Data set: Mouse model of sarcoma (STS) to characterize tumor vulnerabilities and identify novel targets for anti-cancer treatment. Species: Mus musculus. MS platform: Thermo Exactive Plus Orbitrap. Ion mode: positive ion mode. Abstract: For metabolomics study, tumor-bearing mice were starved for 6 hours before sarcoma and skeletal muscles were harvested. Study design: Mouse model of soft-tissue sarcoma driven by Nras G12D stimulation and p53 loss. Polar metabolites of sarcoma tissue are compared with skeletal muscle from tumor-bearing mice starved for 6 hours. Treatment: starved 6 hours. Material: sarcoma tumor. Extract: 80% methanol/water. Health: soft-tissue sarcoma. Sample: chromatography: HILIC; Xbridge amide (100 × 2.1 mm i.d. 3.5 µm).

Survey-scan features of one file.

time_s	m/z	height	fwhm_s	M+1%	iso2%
454	246.091	1.1e5	5	-	-
454	195.125	1.0e5	12	-	-
454	276.048	9.3e4	7	-	-
454	82.014	9.0e4	18	-	-
454	258.109	8.2e4	7	-	-
454	261.145	7.4e4	11	-	-
454	255.108	6.6e4	7	-	-
454	123.040	6.3e4	12	-	-
454	162.076	6.1e4	8	-	-
454	110.071	5.8e4	14	-	-
454	217.020	5.4e4	5	-	-
454	292.103	5.2e4	5	-	-
454	246.109	5.1e4	7	-	-
454	85.065	5.0e4	13	-	-
454	97.991	4.6e4	13	-	-
454	128.082	3.7e4	11	-	-
454	174.113	3.7e4	8	-	-
454	177.033	3.6e4	8	-	-
454	83.999	2.9e4	16	-	-
454	238.094	2.8e4	6	-	-
454	354.286	2.4e4	6	-	-
454	85.084	2.4e4	12	-	-
454	192.160	2.4e4	13	-	-
454	211.119	2.2e4	6	-	-
454	221.021	2.2e4	10	-	-
455	259.021	4.7e5	8	-	-
455	246.145	3.7e5	7	-	-
455	229.011	3.1e5	7	-	-
455	288.075	3.0e5	11	-	-
455	272.126	2.6e5	6	-	-
455	256.093	2.5e5	6	-	-
455	270.065	2.1e5	6	-	-
455	247.129	1.3e5	10	-	-
455	127.033	9.9e4	5	-	-
455	204.098	8.2e4	7	-	-
455	244.093	6.3e4	7	-	-
455	217.118	4.4e4	10	-	-
455	401.203	3.6e4	5	-	-
455	392.288	3.6e4	10	-	-
455	201.016	3.2e4	17	-	-
456	761.589	4.7e5	8	26	-
456	333.087	3.5e5	6	-	-
456	834.601	2.1e5	8	69	17
456	213.124	2.0e5	10	-	-
456	735.573	1.5e5	10	32	-
456	154.017	1.5e5	5	-	-
456	239.114	1.3e5	6	-	-
456	240.098	1.3e5	6	-	-
456	157.061	1.2e5	8	-	-
456	427.044	1.1e5	5	-	-
456	298.097	1.1e5	11	-	-
456	255.012	1.0e5	5	-	-
456	810.601	9.1e4	7	67	-
456	127.050	8.9e4	8	-	-
456	784.585	8.6e4	8	67	-
456	430.061	7.4e4	6	-	-
456	786.600	6.8e4	9	-	-
456	226.083	5.4e4	5	-	-
456	172.097	5.2e4	8	-	-
456	222.112	4.0e4	11	-	-
456	137.059	3.8e4	6	-	-
456	120.091	3.6e4	10	-	-
456	103.095	3.1e4	11	-	-
456	314.092	3.0e4	7	-	-
456	284.197	2.9e4	6	-	-
456	205.086	2.0e4	7	-	-
457	188.128	3.6e5	12	11	-
457	140.011	3.4e5	5	-	-
457	204.087	3.4e5	5	-	-
457	251.070	3.0e5	5	-	-
457	252.144	2.8e5	12	9	-
457	227.139	2.4e5	7	-	-
457	758.569	2.4e5	10	46	-
457	180.069	2.3e5	6	-	-
457	138.055	2.0e5	5	-	-
457	125.025	1.9e5	6	-	-
457	292.176	1.6e5	5	-	-
457	100.988	1.6e5	6	-	-
457	155.010	1.6e5	6	-	-
457	154.134	1.5e5	4	-	-
457	87.016	1.5e5	6	-	-
457	114.055	1.5e5	11	-	-
457	152.995	1.4e5	5	-	-
457	146.093	1.4e5	7	-	-
457	188.032	1.3e5	5	-	-
457	152.047	1.3e5	12	-	-
457	175.108	1.2e5	6	-	-
457	298.036	1.2e5	5	-	-
457	186.076	1.2e5	5	-	-
457	131.118	1.1e5	13	-	-
457	76.021	1.0e5	5	-	-
457	236.017	1.0e5	5	-	-
457	177.087	1.0e5	6	-	-
457	80.974	9.0e4	5	-	-
457	806.569	7.5e4	10	64	-
457	116.995	7.5e4	6	-	-
457	111.055	6.5e4	17	-	-
457	189.087	6.1e4	5	-	-
457	227.103	5.8e4	5	-	-
457	232.129	5.4e4	5	-	-
457	530.069	5.4e4	6	-	-
457	208.133	5.4e4	14	-	-
457	783.571	5.2e4	12	-	-
457	500.059	5.0e4	5	-	-
457	96.044	5.0e4	6	-	-
457	184.074	4.8e4	8	-	-
457	154.045	4.7e4	8	-	-
457	245.150	4.5e4	8	-	-
457	349.117	4.5e4	6	-	-
457	808.582	4.2e4	11	-	-
457	164.092	4.2e4	6	-	-
457	732.553	4.0e4	12	-	-
457	82.065	3.5e4	16	-	-
457	217.130	3.5e4	6	-	-
457	95.060	3.1e4	10	-	-
457	83.060	2.7e4	7	-	-
458	330.073	4.6e5	6	-	-
458	290.135	3.6e5	5	-	-
458	326.108	3.2e5	5	-	-
458	233.059	3.1e5	6	-	-
458	655.155	3.0e5	5	-	-
458	129.066	2.9e5	5	-	-
458	236.149	2.3e5	9	-	-
458	320.074	2.2e5	5	-	-
458	290.081	2.1e5	5	-	-
458	290.087	2.0e5	6	-	-
458	98.981	1.3e5	5	-	-
458	98.987	1.2e5	5	-	-
458	174.087	1.1e5	6	-	-
458	74.060	9.3e4	16	-	-
458	207.098	7.7e4	5	-	-
458	327.008	5.3e4	24	-	-
460	472.097	3.1e5	5	-	-
460	245.107	2.3e5	5	-	-
460	615.175	2.2e5	5	-	-
460	162.022	2.2e5	5	-	-
460	92.017	2.2e5	5	-	-
460	131.034	1.4e5	5	-	-
460	100.076	1.3e5	11	-	-
460	117.066	9.0e4	6	-	-
461	160.097	4.4e5	6	-	-
461	156.990	1.8e5	5	-	-
461	231.027	5.1e4	5	-	-
462	140.995	4.7e5	6	-	-
462	119.035	3.6e5	5	-	-
462	110.035	3.2e5	5	-	-
462	87.262	2.7e5	5	-	-
462	86.060	2.4e5	7	-	-
462	405.010	2.1e5	6	-	-
462	72.054	1.6e5	7	-	-
463	88.039	3.6e5	3	-	-
463	479.140	3.3e5	6	-	-
463	91.052	1.7e5	3	-	-
464	874.335	3.0e5	3	-	-
465	71.062	7.2e4	10	-	-
466	285.129	3.6e5	7	-	-
466	268.001	8.4e4	8	-	-
468	559.106	4.2e5	7	-	-
468	455.129	2.3e5	6	-	-
468	495.135	2.0e5	5	-	-
469	364.066	3.7e5	11	-	-
469	332.562	3.6e5	6	-	-
469	214.067	1.5e5	9	-	-
470	175.108	4.5e5	6	-	-
470	414.089	2.9e5	6	-	-
470	103.039	2.7e5	3	-	-
470	377.099	1.8e5	5	-	-
470	233.132	1.6e5	6	-	-
471	324.059	4.7e5	7	-	-
471	140.995	4.2e5	6	-	-
471	81.034	4.1e5	7	-	-
471	145.050	3.3e5	6	-	-
471	136.062	3.2e5	8	-	-
471	171.005	2.8e5	6	-	-
471	112.051	2.8e5	6	-	-
471	335.074	2.6e5	5	-	-
471	140.011	2.3e5	5	-	-
471	100.989	1.4e5	6	-	-
471	349.073	1.3e5	8	-	-
471	144.138	1.3e5	34	-	-
471	231.098	1.3e5	5	-	-
471	259.022	1.2e5	5	-	-
471	179.011	1.2e5	5	-	-
471	300.192	1.1e5	5	-	-
471	433.051	1.0e5	5	-	-
471	325.043	8.4e4	6	-	-
471	286.176	4.7e4	6	-	-
472	543.050	4.4e5	5	-	-
472	307.084	3.5e5	5	-	-
472	193.155	2.9e5	6	-	-
472	173.021	2.4e5	19	-	-
472	190.144	2.4e5	7	-	-
472	205.082	2.3e5	5	-	-
472	134.045	2.3e5	8	-	-
472	298.993	1.8e5	5	-	-
472	444.032	1.7e5	6	-	-
472	371.036	1.5e5	30	-	-
472	374.016	1.3e5	5	-	-
472	322.993	1.3e5	5	-	-
472	394.075	1.3e5	6	-	-
472	211.964	1.2e5	5	-	-
472	160.097	1.1e5	5	-	-
472	193.028	1.0e5	5	-	-
472	83.060	9.5e4	5	-	-
473	508.004	2.8e5	6	-	-
473	234.087	2.1e5	5	-	-
473	158.030	1.8e5	5	-	-
473	232.137	1.7e5	5	-	-
473	174.008	1.2e5	5	-	-
473	233.067	7.7e4	7	-	-
473	70.064	7.5e4	10	-	-
475	104.095	3.1e5	9	-	-
475	104.119	2.1e5	10	-	-
475	329.159	1.1e5	9	-	-
475	529.973	9.4e4	7	-	-
475	260.054	8.3e4	6	-	-
475	70.064	6.0e4	5	-	-
476	231.170	2.0e5	5	-	-
476	429.088	1.0e5	6	-	-
476	267.023	9.8e4	8	-	-
476	367.144	7.5e4	5	-	-
477	152.032	4.0e5	7	-	-
477	191.103	2.6e5	6	-	-
477	360.150	2.6e5	6	-	-
477	112.039	2.2e5	7	-	-
477	166.054	2.1e5	7	-	-
477	226.050	2.0e5	8	-	-
477	205.119	1.6e5	6	-	-
477	606.158	1.5e5	6	-	-
477	85.041	1.4e5	7	-	-
477	332.255	1.4e5	3	-	-
477	413.092	1.2e5	5	-	-
477	86.096	1.2e5	35	-	-
477	429.070	1.1e5	5	-	-
477	187.108	9.7e4	7	-	-
477	283.000	9.6e4	8	-	-
477	95.013	8.9e4	7	-	-
478	331.093	4.0e5	6	-	-
478	229.067	3.6e5	7	-	-
478	259.108	3.6e5	6	-	-
478	184.074	3.0e5	7	-	-
478	185.024	2.8e5	8	-	-
478	293.146	2.5e5	6	-	-
478	291.130	1.9e5	7	-	-
478	210.072	1.7e5	8	-	-
478	221.186	1.6e5	7	-	-
478	88.058	1.5e5	5	-	-
478	171.077	1.5e5	7	-	-
478	477.162	1.3e5	5	-	-
478	191.040	1.3e5	7	-	-
478	296.066	1.1e5	5	-	-
478	100.112	1.1e5	10	-	-
478	185.033	1.0e5	6	-	-
478	593.416	3.7e4	6	-	-
479	190.119	3.7e5	6	-	-
479	100.076	9.0e4	6	-	-
479	447.346	8.6e4	5	-	-
479	334.118	7.4e4	6	-	-
479	118.068	7.3e4	9	-	-
479	315.128	6.7e4	6	-	-
480	366.080	3.2e5	6	-	-
480	252.145	2.3e5	32	-	-
480	760.585	2.1e5	29	40	-
480	173.092	1.5e5	14	-	-
480	187.127	1.0e5	6	-	-
480	136.022	9.0e4	68	-	-
480	288.096	6.4e4	5	-	-
481	238.045	4.0e5	5	-	-
481	385.129	2.7e5	6	17	-
481	70.065	1.8e5	6	-	-
481	369.214	1.4e5	6	-	-
481	150.076	1.3e5	4	-	-
481	87.044	1.1e5	6	-	-
481	332.147	1.1e5	5	-	-
481	74.024	8.5e4	5	-	-
481	126.066	8.0e4	5	-	-
481	204.018	6.8e4	4	-	-
481	188.041	6.5e4	5	-	-
481	116.107	6.0e4	12	-	-
481	244.129	5.5e4	6	-	-
481	402.056	4.9e4	11	-	-
481	351.060	2.3e4	21	-	-
483	116.034	2.9e5	8	-	-
483	174.149	2.6e5	6	-	-
483	232.129	9.9e4	5	-	-
483	134.058	5.7e4	5	-	-
483	283.046	2.3e4	10	-	-
484	116.071	4.4e5	8	-	-
484	115.087	3.9e5	6	-	-
484	114.055	3.0e5	7	-	-
484	70.065	2.4e5	15	-	-
484	177.101	1.9e5	6	-	-
484	163.071	1.9e5	7	-	-
484	141.066	1.3e5	7	-	-
484	524.151	1.2e5	5	-	-
484	389.132	1.1e5	7	-	-
484	86.060	1.0e5	11	-	-
484	146.045	7.1e4	6	-	-
484	158.093	6.4e4	6	-	-
484	229.130	6.2e4	6	-	-
484	214.050	6.0e4	4	-	-
484	204.098	6.0e4	5	-	-
484	448.166	5.9e4	6	-	-
484	322.173	2.0e4	5	-	-
485	101.060	4.4e5	7	-	-
485	182.115	2.7e5	6	-	-
485	155.043	1.8e5	12	-	-
485	164.092	1.3e5	6	-	-
485	183.086	1.2e5	5	-	-
485	351.199	9.4e4	6	-	-
485	163.060	9.1e4	6	-	-
485	79.021	8.2e4	59	-	-
485	239.099	8.2e4	6	-	-
485	214.059	7.5e4	6	-	-
485	307.173	7.1e4	7	-	-
485	83.049	5.4e4	4	-	-
485	215.051	4.4e4	7	-	-
485	367.121	2.6e4	5	-	-
485	322.143	2.3e4	6	-	-
486	257.090	4.7e5	11	-	-
486	325.113	4.7e5	7	17	-
486	130.098	2.9e5	14	-	-
486	401.215	1.8e5	6	-	-
486	435.161	1.6e5	7	-	-
486	177.958	1.2e5	16	-	-
486	145.050	1.2e5	7	-	-
486	386.240	9.5e4	6	-	-
486	218.125	8.9e4	6	-	-
486	228.232	6.9e4	19	-	-
486	335.064	6.8e4	11	-	-
486	327.009	5.4e4	18	-	-
486	184.046	5.2e4	21	-	-
486	220.067	4.7e4	6	-	-
486	143.030	4.1e4	7	-	-
486	296.145	3.6e4	19	-	-
486	111.044	2.0e4	5	-	-
488	160.112	1.8e5	7	-	-
488	365.106	1.4e5	9	-	-
488	323.145	9.3e4	9	-	-
488	219.175	8.0e4	21	-	-
488	342.140	7.9e4	6	-	-
488	91.054	4.8e4	33	-	-
488	141.006	4.4e4	22	-	-
488	172.153	4.3e4	20	-	-
488	233.067	2.4e4	13	-	-
489	358.594	5.9e4	6	-	-
489	279.072	2.0e4	9	-	-
490	213.124	9.0e4	10	-	-
490	367.198	4.0e4	6	-	-
490	448.229	2.9e4	5	-	-
490	288.130	2.8e4	5	-	-
490	128.018	2.7e4	20	-	-
490	118.098	2.5e4	9	-	-
490	180.975	2.1e4	12	-	-
490	210.098	2.1e4	7	-	-
491	132.072	3.0e5	13	7	9
491	198.097	2.7e5	6	-	-
491	263.061	2.4e5	6	-	-
491	190.119	2.3e5	5	-	-
491	84.081	2.3e5	15	9	-
491	279.039	2.1e5	6	-	-
491	244.067	1.5e5	6	-	-
491	247.094	1.4e5	10	-	-
491	249.156	1.1e5	11	-	-
491	164.008	8.9e4	19	-	-
491	260.044	8.4e4	6	-	-
491	301.017	7.6e4	6	-	-
491	132.089	5.4e4	5	-	-
491	129.066	5.1e4	10	-	-
491	132.093	4.9e4	11	-	-
491	273.120	4.7e4	14	-	-
491	232.130	4.5e4	4	-	-
491	162.149	4.5e4	20	-	-
491	219.018	4.4e4	5	-	-
491	313.144	4.2e4	22	-	-
491	370.118	4.2e4	5	-	-
491	316.995	4.1e4	5	-	-
491	198.124	3.8e4	14	-	-
491	172.097	3.6e4	11	-	-
491	399.347	3.2e4	14	-	-
491	89.079	3.1e4	19	-	-
491	265.059	2.7e4	5	-	-
491	96.068	2.6e4	6	-	-
491	85.065	2.6e4	14	-	-
491	371.316	2.6e4	14	-	-
491	253.148	2.4e4	13	-	-
491	735.572	2.4e4	11	-	-
491	130.123	2.3e4	20	-	-
491	180.979	2.1e4	13	-	-
491	762.590	2.1e4	19	-	-
491	98.060	2.1e4	19	-	-
491	259.022	2.0e4	11	-	-
491	84.995	1.9e4	9	-	-
491	157.061	1.9e4	8	-	-
491	115.050	1.9e4	11	-	-
491	331.002	1.9e4	8	-	-
492	174.088	3.3e5	14	-	-
492	132.072	3.2e5	9	6	8
492	132.073	3.2e5	8	6	8
492	229.119	1.8e5	6	-	-
